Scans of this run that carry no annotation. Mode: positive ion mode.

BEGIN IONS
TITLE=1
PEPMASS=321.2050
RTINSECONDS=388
102.0125 7
102.0342 27
105.0699 10
109.1006 27
110.0179 18
111.0199 33
111.0386 5
112.0156 7
112.9324 4
115.0547 15
117.0692 100
118.0701 13
120.0238 5
123.1162 18
133.0992 7
139.0178 4
254.0592 9
END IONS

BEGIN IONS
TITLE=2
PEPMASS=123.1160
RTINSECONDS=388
111.0829 1
123.1168 100
END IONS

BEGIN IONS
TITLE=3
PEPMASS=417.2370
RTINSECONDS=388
107.0845 5
123.1182 18
153.0564 6
165.1392 7
193.0479 5
193.1344 48
194.1379 5
213.0692 5
218.1313 11
225.0233 14
230.1194 6
234.1182 5
245.1171 6
253.0774 5
279.2305 6
310.1596 5
337.2537 5
377.1511 6
399.2293 25
400.2351 5
401.0684 10
417.2396 100
END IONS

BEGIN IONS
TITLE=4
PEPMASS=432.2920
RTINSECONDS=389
102.0340 23
110.0203 15
111.0205 17
111.0385 6
112.0159 6
115.0531 4
117.0715 4
118.0651 3
121.0640 7
125.0623 4
132.1194 3
136.0618 100
137.0609 9
137.0683 4
147.0444 3
152.0484 4
153.0551 23
161.0581 7
175.0737 4
177.0904 4
179.0695 4
193.0840 13
END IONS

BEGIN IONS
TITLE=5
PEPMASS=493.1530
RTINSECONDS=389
207.1045 4
208.1098 20
209.1127 2
227.0372 8
268.1307 10
269.1363 3
433.1320 100
434.1353 30
435.1313 9
493.1533 83
END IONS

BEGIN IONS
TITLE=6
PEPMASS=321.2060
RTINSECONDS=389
107.0484 6
109.1008 15
115.0477 3
115.0547 5
117.0708 48
118.0727 6
121.1018 5
133.1014 5
136.0781 3
139.0217 26
153.0529 3
156.0653 4
162.0360 8
163.0417 3
180.0472 29
191.0416 5
193.0187 15
195.0356 14
208.0421 100
209.0475 25
254.0583 4
264.1054 22
END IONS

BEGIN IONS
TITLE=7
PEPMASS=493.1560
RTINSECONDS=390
102.0330 11
110.0187 5
111.0205 8
112.0163 2
207.1003 5
208.1092 18
227.0372 7
268.1304 5
433.1310 100
434.1331 28
435.1317 11
493.1519 56
END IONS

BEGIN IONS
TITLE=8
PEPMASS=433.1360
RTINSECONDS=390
136.0606 43
137.0458 4
147.0782 4
153.0541 8
175.0738 9
179.0706 4
193.0870 8
207.0999 23
208.1078 100
209.1099 11
225.0173 6
227.0365 14
227.1224 25
227.1297 10
295.1298 4
301.0507 6
333.0766 15
344.0886 6
359.0607 4
377.0674 5
414.2767 5
415.1188 7
END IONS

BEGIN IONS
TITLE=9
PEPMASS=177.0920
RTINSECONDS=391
107.0472 7
107.0802 6
116.9691 8
121.0605 4
121.0668 7
130.0057 4
133.0620 11
135.1166 5
137.9622 10
139.9602 9
139.9851 100
140.0447 7
148.0467 5
149.0197 27
149.0552 7
151.0708 11
152.0099 4
157.9743 4
159.0402 5
159.0789 12
161.0565 96
162.0605 15
END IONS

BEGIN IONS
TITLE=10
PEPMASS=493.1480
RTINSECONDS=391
102.0315 29
110.0186 15
111.0178 17
111.0374 3
112.0151 15
121.0621 6
123.1161 5
125.9839 5
141.9567 3
193.0830 4
207.0958 12
208.1049 100
209.1098 22
225.0204 4
227.0354 10
268.1284 7
333.0734 6
359.0518 4
377.0602 5
433.1245 47
434.1263 12
435.1218 7
END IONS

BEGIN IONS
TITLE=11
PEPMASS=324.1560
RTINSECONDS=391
107.0478 8
109.1009 4
121.0614 4
129.0714 3
139.0196 19
162.0370 8
175.0734 6
177.0531 15
180.0471 34
181.0493 3
191.0402 5
193.0176 11
195.0350 17
196.0322 4
208.0421 100
209.0394 5
209.0492 16
210.0391 5
222.0580 4
239.0706 3
254.0549 3
264.1059 17
END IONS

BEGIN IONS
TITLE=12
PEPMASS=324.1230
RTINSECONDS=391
107.0487 38
111.0260 11
121.0650 9
139.0229 29
141.0159 9
150.0358 15
162.0322 28
163.0440 15
165.0240 36
166.0318 16
178.0321 8
179.0376 12
180.0443 34
191.0378 20
193.0179 19
194.0235 24
195.0352 41
206.0234 10
208.0424 100
209.0492 10
222.0597 12
239.0654 9
END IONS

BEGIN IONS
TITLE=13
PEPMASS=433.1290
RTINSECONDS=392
121.0607 17
121.0676 8
136.0606 29
137.0441 8
137.0600 10
153.0494 7
193.0850 12
207.1017 15
208.1076 100
209.1101 20
209.1172 6
225.0163 10
227.1226 29
279.2267 11
295.0716 7
313.1332 8
318.0429 7
333.0778 15
359.0542 9
377.1960 9
393.0825 6
433.1265 24
END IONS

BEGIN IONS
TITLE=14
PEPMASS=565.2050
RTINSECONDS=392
102.0089 12
102.0321 55
110.0187 26
111.0187 58
112.0140 12
120.0225 14
123.1148 15
268.1021 14
331.0602 12
373.1053 68
374.1088 14
389.1000 12
413.1379 13
416.1232 79
417.1255 30
418.1289 17
428.1598 95
429.1632 32
430.1421 15
445.1616 100
446.1651 46
447.1691 12
END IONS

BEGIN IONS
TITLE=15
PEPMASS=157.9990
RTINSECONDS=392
103.0349 9
105.0683 9
106.0736 4
106.9901 100
107.9949 5
114.9698 7
116.9719 6
117.9562 6
119.0849 5
125.0002 16
130.0083 9
131.0495 6
132.0822 8
133.0990 12
134.0712 4
135.9442 5
141.0651 4
143.0425 4
144.0841 4
151.1204 6
153.0594 4
158.0016 19
END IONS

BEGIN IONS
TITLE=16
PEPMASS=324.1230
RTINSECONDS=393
106.9908 5
107.0469 16
121.0278 4
121.0632 12
175.0724 40
176.0731 6
177.0512 100
178.0548 7
187.0721 5
201.0886 5
207.0978 77
208.0392 66
208.0997 11
209.0421 18
233.1136 5
239.0661 48
240.0729 6
264.1000 5
269.0790 7
271.0918 10
295.1288 28
296.1343 5
END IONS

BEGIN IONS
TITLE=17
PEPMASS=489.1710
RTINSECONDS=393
121.0615 6
153.0509 6
177.0504 4
193.0496 3
205.0457 18
207.0963 4
208.1033 16
223.0551 100
224.0569 6
327.0814 3
337.0121 3
343.0710 12
355.0724 30
356.0776 11
357.0899 8
361.0805 8
367.1108 8
393.1258 4
411.1320 89
412.1340 28
412.1495 6
413.1418 3
END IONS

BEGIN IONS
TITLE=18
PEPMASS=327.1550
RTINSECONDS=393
102.0317 30
103.0528 25
105.0701 23
107.0478 100
110.0184 20
111.0191 27
119.0845 23
121.0632 87
128.0608 15
129.0695 39
131.0470 26
134.0335 18
145.0624 17
147.0415 16
147.0782 21
149.0560 18
160.0496 28
162.0288 99
163.0342 16
165.0678 28
177.0530 60
183.0786 16
END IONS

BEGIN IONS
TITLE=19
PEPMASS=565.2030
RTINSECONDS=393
103.0535 1
105.0686 2
107.0486 2
121.0638 2
162.0329 1
444.8439 1
445.1575 2
445.1736 1
451.1850 1
505.1857 11
506.1895 3
507.1967 1
523.1838 1
523.2908 1
551.2251 1
565.2053 100
END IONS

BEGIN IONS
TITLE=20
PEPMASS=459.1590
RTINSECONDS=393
191.0675 37
193.0465 24
207.0991 34
208.1044 20
235.1301 57
297.0697 22
299.0875 31
313.0656 23
321.1105 20
325.0651 24
327.0791 20
339.1193 20
349.1017 26
353.0945 23
353.1327 57
363.1180 30
371.1429 50
372.1478 19
381.1292 96
382.1308 26
399.1384 100
400.1410 22
END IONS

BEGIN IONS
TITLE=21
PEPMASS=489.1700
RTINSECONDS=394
107.0485 25
119.0457 7
121.0275 18
137.0552 12
149.0553 7
153.0515 12
177.0528 29
205.0458 100
206.0504 15
223.0582 77
224.0599 15
283.0548 8
327.0808 41
328.0878 8
337.0666 7
337.0993 8
343.0732 7
355.0769 58
356.0821 18
367.0793 10
367.1101 12
411.1386 33
END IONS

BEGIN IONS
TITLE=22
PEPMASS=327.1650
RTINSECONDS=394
107.0472 3
121.0619 4
163.1087 3
175.0720 6
177.0511 46
178.0539 6
207.0972 56
208.1010 9
233.1128 16
234.1160 3
239.0661 9
271.0915 18
272.0951 4
295.1273 100
296.1307 24
297.1324 3
END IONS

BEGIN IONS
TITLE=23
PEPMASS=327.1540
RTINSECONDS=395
102.0340 3
107.0490 19
121.0644 18
147.0802 11
153.0543 4
175.0753 44
176.0784 7
177.0546 100
178.0576 13
179.0678 4
201.0904 8
207.1016 60
208.1051 9
211.0755 3
233.1171 6
239.0705 39
240.0732 8
267.1379 6
271.0963 11
295.1328 30
296.1365 7
327.1588 6
END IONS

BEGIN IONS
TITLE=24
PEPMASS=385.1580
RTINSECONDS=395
107.0487 38
121.0283 30
121.0646 17
147.0802 15
171.0791 10
173.0588 8
177.0541 46
181.0647 8
187.0755 15
198.0674 8
199.0746 12
211.0748 8
213.0910 12
223.0757 14
226.0624 8
239.0700 20
241.0498 8
253.0861 9
254.0578 100
255.0618 24
269.0806 65
270.0861 18
END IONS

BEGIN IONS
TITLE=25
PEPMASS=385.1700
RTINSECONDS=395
107.0493 53
121.0279 31
121.0643 18
128.0619 12
157.0642 24
162.0312 15
165.0697 16
169.0653 13
170.0722 21
177.0543 27
181.0648 32
183.0787 13
185.0589 15
197.0588 13
198.0665 25
223.0743 16
226.0624 50
227.0668 13
239.0689 18
241.0483 13
254.0578 100
255.0617 20
END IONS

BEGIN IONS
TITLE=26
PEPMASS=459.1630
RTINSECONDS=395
107.0486 2
131.0493 1
207.1026 2
223.0972 2
235.1353 1
327.1639 1
343.0815 1
371.1501 5
372.1536 1
381.1345 6
382.1395 1
386.1768 1
398.1958 1
399.1450 39
400.1478 11
401.1551 3
459.1668 100
END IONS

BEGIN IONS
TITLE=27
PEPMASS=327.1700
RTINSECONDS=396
107.0493 18
121.0644 15
147.0798 10
153.0542 4
173.0961 2
175.0750 42
176.0791 6
177.0548 100
178.0579 13
179.0703 3
201.0911 8
207.1017 55
208.1045 8
211.0749 2
233.1168 6
239.0703 36
240.0738 7
267.1382 5
271.0966 12
272.1009 2
295.1336 29
296.1368 7
END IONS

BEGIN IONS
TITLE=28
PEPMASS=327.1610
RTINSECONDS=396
105.0702 7
107.0494 43
108.0526 5
119.0855 5
121.0649 39
129.0699 11
131.0489 6
147.0437 5
147.0805 25
149.0594 5
153.0547 6
157.0650 6
160.0517 12
162.0312 20
175.0754 37
176.0786 5
177.0549 100
178.0582 14
183.0805 7
207.1024 10
211.0751 10
239.0709 17
END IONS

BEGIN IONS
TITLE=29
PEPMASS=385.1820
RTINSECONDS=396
107.0495 62
121.0287 23
121.0649 29
147.0444 12
147.0807 11
153.0701 11
157.0656 19
162.0320 28
165.0701 16
170.0729 21
177.0559 37
181.0661 22
183.0811 15
195.0813 11
198.0681 21
211.0767 16
226.0634 51
227.0684 11
239.0721 25
241.0500 14
254.0592 100
255.0631 17
END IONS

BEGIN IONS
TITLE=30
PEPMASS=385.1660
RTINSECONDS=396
107.0484 8
121.0635 4
135.0789 4
177.0527 11
207.0997 4
217.0840 5
219.1008 4
231.1005 24
232.1036 4
233.1147 7
269.0793 17
270.0831 5
271.0942 5
293.1149 5
293.1349 14
295.1317 18
296.1353 4
325.1411 59
326.1472 32
327.1557 34
328.1597 7
385.1622 100
END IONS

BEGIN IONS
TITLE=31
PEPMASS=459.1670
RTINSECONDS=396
107.0464 29
121.0636 31
191.0666 56
207.0975 43
235.1286 56
269.0746 21
280.2581 56
297.0706 27
313.0668 42
325.0645 34
325.1050 20
339.1158 22
349.0991 22
350.1031 27
350.1154 20
353.0942 39
353.1339 43
355.1125 25
371.1426 49
381.1252 81
382.1292 26
399.1361 100
END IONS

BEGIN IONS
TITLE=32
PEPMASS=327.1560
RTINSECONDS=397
105.0684 7
107.0483 41
119.0842 4
121.0633 38
129.0682 10
131.0474 8
147.0418 7
147.0786 26
149.0578 5
153.0519 6
157.0627 8
160.0496 10
162.0294 19
165.0684 4
175.0729 38
176.0774 6
177.0527 100
178.0561 13
183.0784 6
207.0987 11
211.0726 9
239.0678 22
END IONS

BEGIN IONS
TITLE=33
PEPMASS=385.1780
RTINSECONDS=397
107.0488 65
119.0479 16
121.0275 23
121.0638 47
129.0688 15
147.0418 15
147.0788 15
157.0643 21
162.0302 39
165.0694 25
170.0708 23
177.0531 46
181.0631 24
183.0781 19
197.0581 16
198.0660 23
211.0746 20
226.0613 52
239.0687 25
241.0487 15
254.0559 100
255.0599 20
END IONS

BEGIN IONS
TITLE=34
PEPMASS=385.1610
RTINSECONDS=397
107.0475 5
161.0942 3
177.0514 12
201.0879 5
207.0982 8
217.0829 3
231.0978 13
233.1140 9
269.0779 14
271.0916 6
293.1122 3
293.1338 19
294.1378 3
295.1282 23
296.1329 4
325.1385 32
326.1439 18
327.1539 45
328.1580 10
342.1408 3
355.1483 5
385.1586 100
END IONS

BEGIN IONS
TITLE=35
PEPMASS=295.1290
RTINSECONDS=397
107.0478 19
131.0519 7
147.0788 10
173.0576 8
173.0943 7
175.0745 39
176.0802 7
201.0888 16
201.0943 8
207.0784 9
212.0803 8
225.0885 16
233.0935 12
239.0688 48
240.0737 14
251.1043 38
261.0883 27
262.0946 8
267.1366 11
279.0995 100
280.1036 21
295.1291 44
END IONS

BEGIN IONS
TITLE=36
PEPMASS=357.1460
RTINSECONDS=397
162.0293 8
190.0771 8
195.0805 7
205.1005 10
206.0280 33
207.0808 12
211.0478 9
211.0746 7
215.0821 14
218.0704 9
225.0889 19
233.0951 21
234.0996 8
236.0826 11
251.1065 45
252.1096 10
261.0903 56
262.0934 10
279.0999 100
280.1044 19
284.0725 23
285.0741 16
END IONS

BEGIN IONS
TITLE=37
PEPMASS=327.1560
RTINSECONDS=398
102.0324 34
105.0684 17
107.0474 93
110.0189 14
111.0174 32
115.0530 16
119.0465 11
119.0838 11
121.0625 69
128.0623 16
129.0673 30
131.0471 26
134.0341 15
145.0612 13
147.0416 12
157.0628 17
160.0495 33
162.0289 100
163.0332 11
165.0674 31
175.0719 17
177.0523 40
END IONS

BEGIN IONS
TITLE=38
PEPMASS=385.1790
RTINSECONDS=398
107.0483 14
121.0277 10
175.0750 16
177.0538 56
178.0576 7
180.0638 7
199.0742 5
201.0905 11
207.1002 20
231.1010 10
233.1168 7
239.0691 25
254.0556 8
265.1209 7
269.0801 100
270.0846 29
271.0934 14
293.1150 6
295.1311 17
326.1502 16
327.1553 6
344.1610 21
END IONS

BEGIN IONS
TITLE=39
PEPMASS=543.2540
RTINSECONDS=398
107.0496 57
109.1018 37
121.0264 56
121.0644 45
127.1121 42
133.1007 40
153.0529 22
177.0544 22
194.0255 23
203.0671 26
218.0893 29
219.0657 25
245.0810 32
247.0940 35
251.0329 67
263.0949 50
269.0789 22
279.1009 27
283.0679 33
297.0762 49
311.1239 42
339.1258 100
END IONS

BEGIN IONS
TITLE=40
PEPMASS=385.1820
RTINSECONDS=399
107.0475 9
121.0260 13
150.0533 9
175.0739 9
177.0510 45
178.0588 5
180.0624 23
201.0896 6
207.0988 14
231.0988 6
233.1129 7
239.0680 12
254.0536 8
265.1170 7
269.0771 100
270.0795 18
271.0895 16
295.1292 14
326.1437 16
327.1527 6
344.1552 17
345.1618 6
END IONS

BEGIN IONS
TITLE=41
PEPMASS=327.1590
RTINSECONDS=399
105.0674 8
107.0472 39
121.0630 54
129.0672 10
131.0465 8
147.0431 12
147.0757 10
147.0820 8
149.0552 12
153.0535 7
162.0278 12
175.0730 36
177.0523 100
178.0556 10
183.0782 6
201.0912 7
207.0982 11
211.0735 13
237.0864 14
239.0663 29
240.0761 7
265.0826 26
END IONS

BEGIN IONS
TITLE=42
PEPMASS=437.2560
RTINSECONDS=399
167.1023 23
229.1035 39
281.2432 61
282.2411 26
299.2529 49
380.1805 30
396.1094 27
419.2383 100
423.1698 28
END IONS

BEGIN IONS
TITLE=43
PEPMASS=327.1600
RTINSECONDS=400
103.0523 16
107.0489 68
121.0273 18
121.0586 14
121.0635 44
129.0692 21
131.0476 13
147.0794 36
157.0642 22
161.0566 16
161.8832 12
162.0288 43
165.0685 13
175.0738 65
177.0537 100
207.0990 20
211.0754 21
219.0757 18
235.0756 13
237.0929 14
265.0843 57
266.0879 12
END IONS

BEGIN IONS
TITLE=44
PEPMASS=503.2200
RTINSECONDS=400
177.0522 38
233.1119 100
234.1123 17
235.0967 35
277.1363 40
279.2230 23
297.1021 22
329.2078 41
371.1427 37
447.1377 21
471.1865 20
476.1820 18
485.3224 21
486.2689 33
487.1471 19
487.2026 19
END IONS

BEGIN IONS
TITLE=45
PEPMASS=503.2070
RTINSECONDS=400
121.0632 9
175.0723 7
177.0534 100
178.0564 13
201.0882 8
207.1002 35
217.0812 9
233.1147 50
235.0958 11
271.0932 36
279.1011 10
283.0942 23
297.1116 57
298.1129 9
329.2057 21
348.1572 12
444.1743 8
447.1362 8
471.1754 31
472.1824 9
485.1987 7
503.2084 40
END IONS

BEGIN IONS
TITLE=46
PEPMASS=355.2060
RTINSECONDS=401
102.0141 16
102.0340 89
110.0206 65
111.0216 100
111.0391 18
111.9857 10
112.0189 35
113.9637 13
120.0240 13
121.0678 19
125.9864 11
133.0635 10
195.0780 11
223.1125 10
234.1535 10
250.0634 18
251.0721 13
279.1037 68
END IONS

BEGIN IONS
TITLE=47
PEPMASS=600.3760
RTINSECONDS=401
102.0312 7
107.0845 8
121.0637 14
154.1561 13
169.1286 14
177.0543 7
180.1005 100
181.1084 11
197.1273 10
199.1803 43
227.1744 43
228.1784 13
233.1288 45
237.1933 8
244.0996 18
261.1249 44
262.1300 11
282.2153 12
305.1113 7
310.2158 16
356.1939 7
374.2110 10
END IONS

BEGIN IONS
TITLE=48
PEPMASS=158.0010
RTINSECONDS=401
105.0697 5
106.9928 100
116.9749 3
117.9606 6
119.0818 6
120.0223 3
121.0255 3
125.0021 19
130.0084 4
131.0882 7
141.9843 3
143.0756 3
148.0187 3
154.2007 3
158.0034 5
END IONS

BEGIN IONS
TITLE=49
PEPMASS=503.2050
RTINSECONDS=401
177.0553 100
178.0578 10
191.0680 8
201.0912 8
207.1033 32
233.1166 23
233.1254 21
234.1229 10
271.0978 18
279.2309 8
283.0963 8
297.1156 52
298.1180 11
311.2010 10
325.1457 10
326.1467 11
329.2097 49
330.2126 20
348.1688 15
376.1552 10
471.1801 28
503.2105 25
END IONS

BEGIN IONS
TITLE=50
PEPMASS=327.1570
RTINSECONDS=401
107.0473 19
121.0638 34
121.1009 10
129.0663 9
131.0499 14
147.0807 24
160.0491 14
161.0583 10
162.0323 12
171.0470 9
175.0731 29
175.0800 15
177.0539 100
178.0544 30
179.0709 10
181.0678 9
201.0884 12
207.0991 13
228.0687 10
237.0874 21
239.0669 29
265.0845 33
END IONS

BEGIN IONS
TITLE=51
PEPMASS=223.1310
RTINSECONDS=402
102.0336 100
103.0541 11
107.0476 7
109.0296 38
109.0651 11
110.0297 6
111.0405 11
115.0558 10
116.0618 12
117.0685 5
119.0467 9
121.0623 5
122.0361 5
123.0431 5
123.0496 21
124.0522 28
129.0710 6
131.0893 6
137.0614 6
139.0765 31
147.0438 18
161.0591 9
END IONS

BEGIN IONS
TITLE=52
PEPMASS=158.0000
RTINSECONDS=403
102.0317 5
105.0701 13
105.9281 6
106.9912 100
108.9972 4
109.0264 7
111.0234 4
113.9648 5
115.9703 5
116.9755 10
117.9343 4
117.9577 4
123.0498 5
125.0007 20
129.0738 6
130.0064 21
133.0639 12
133.0704 5
140.8802 5
142.0841 5
145.0638 8
147.0412 5
END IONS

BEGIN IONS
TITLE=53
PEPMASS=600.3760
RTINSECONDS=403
121.0640 16
136.0593 34
137.0592 15
148.0409 14
151.1089 13
180.0978 19
227.1733 46
233.1252 17
261.1252 100
310.2137 15
340.2600 31
374.2069 80
375.2158 22
377.1633 14
394.1515 14
406.2668 21
423.2935 17
426.1713 61
486.1960 29
487.2919 24
543.2349 15
544.1980 34
END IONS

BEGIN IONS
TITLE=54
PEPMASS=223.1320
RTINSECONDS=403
102.0342 4
111.0207 5
141.9572 3
167.0703 14
191.1074 100
192.1105 15
223.1336 54
END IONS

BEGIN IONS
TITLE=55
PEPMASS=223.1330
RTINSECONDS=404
102.0330 24
107.0476 10
110.0199 18
111.0195 17
112.0158 7
113.9628 10
121.0640 16
131.0842 17
135.0781 6
137.0584 16
139.0733 36
147.0433 6
159.0785 11
160.0845 10
163.0741 14
163.1093 18
167.0680 69
168.0703 8
176.0817 24
191.1055 100
192.1085 17
207.0899 7
END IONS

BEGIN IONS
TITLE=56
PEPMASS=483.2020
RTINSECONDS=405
311.0865 15
312.0941 15
319.0932 15
323.0865 67
324.0930 49
325.1072 14
337.1009 100
338.1076 23
339.0862 15
350.1096 13
351.1165 29
354.1051 22
355.1111 44
362.1477 15
379.1483 13
380.1572 18
381.1631 94
382.1677 18
390.1399 14
405.1625 13
423.1743 94
424.1755 18
END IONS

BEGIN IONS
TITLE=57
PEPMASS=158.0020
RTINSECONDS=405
102.0167 3
105.0698 3
106.9900 100
107.9467 8
115.9624 6
116.9754 2
117.9592 4
118.9777 3
119.0808 3
119.9642 5
124.9988 36
130.0048 10
131.0835 11
132.0504 9
133.0422 2
135.9474 2
138.0351 3
141.0640 7
143.0338 4
144.0923 3
153.9476 3
158.0002 21
END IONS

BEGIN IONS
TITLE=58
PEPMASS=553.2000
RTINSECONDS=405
161.0594 2
207.0983 2
245.2260 2
263.2329 4
297.0750 2
309.1060 1
353.1360 4
374.1848 1
401.2173 1
401.2296 1
420.1140 1
433.2227 2
467.1458 2
481.1778 2
489.1761 2
507.1778 1
508.1868 2
535.1830 23
536.1861 9
537.2711 2
550.3007 2
553.1919 100
END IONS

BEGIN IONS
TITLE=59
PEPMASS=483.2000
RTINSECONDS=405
102.0340 100
110.0201 51
111.0209 75
112.0181 25
305.0800 21
307.0952 17
311.0929 20
323.0908 52
324.0983 53
325.1056 39
337.1081 72
338.1093 22
339.0882 19
351.1252 36
354.1086 28
355.1160 39
367.1190 18
375.1216 19
381.1678 74
390.1482 22
423.1805 85
424.1837 29
END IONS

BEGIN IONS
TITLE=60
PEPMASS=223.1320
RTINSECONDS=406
138.9711 3
141.9584 46
143.9587 6
159.9659 8
159.9716 2
161.9697 3
167.0695 10
170.0596 2
177.0534 4
182.9605 8
182.9827 4
183.9636 2
184.9826 4
191.1055 100
192.1077 16
223.1302 57
END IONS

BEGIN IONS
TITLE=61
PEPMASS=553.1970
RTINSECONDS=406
121.0641 4
133.1014 2
144.0442 5
167.1420 3
209.1152 3
263.2360 6
281.2495 4
325.1356 3
327.1552 3
340.1293 2
352.1398 6
352.1527 13
353.1370 6
461.6649 3
506.2063 3
535.1792 20
536.1567 4
536.1857 7
536.2357 3
537.1885 5
538.2255 4
553.1918 100
END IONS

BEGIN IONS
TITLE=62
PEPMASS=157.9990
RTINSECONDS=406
102.0128 11
102.0336 100
110.0198 54
111.0191 85
112.0172 24
120.0243 10
125.9854 11
128.9508 14
158.0021 11
END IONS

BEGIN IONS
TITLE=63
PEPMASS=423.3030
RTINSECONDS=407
105.0729 2
109.0998 2
127.1074 4
151.1078 3
169.0364 2
169.1199 6
187.1305 14
188.1361 4
201.1637 2
205.1423 10
210.7560 2
219.1726 13
387.2869 7
388.2865 2
405.2964 9
406.2991 3
423.3057 100
END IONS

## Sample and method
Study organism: Fungus from Brazilian amazon
Instrument: Xevo G2-S QTof
Method: Xevo G2-S QTof
Setting: Brazilian Amazon
Data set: Metabolomic of Fungus from Brazilian amazon
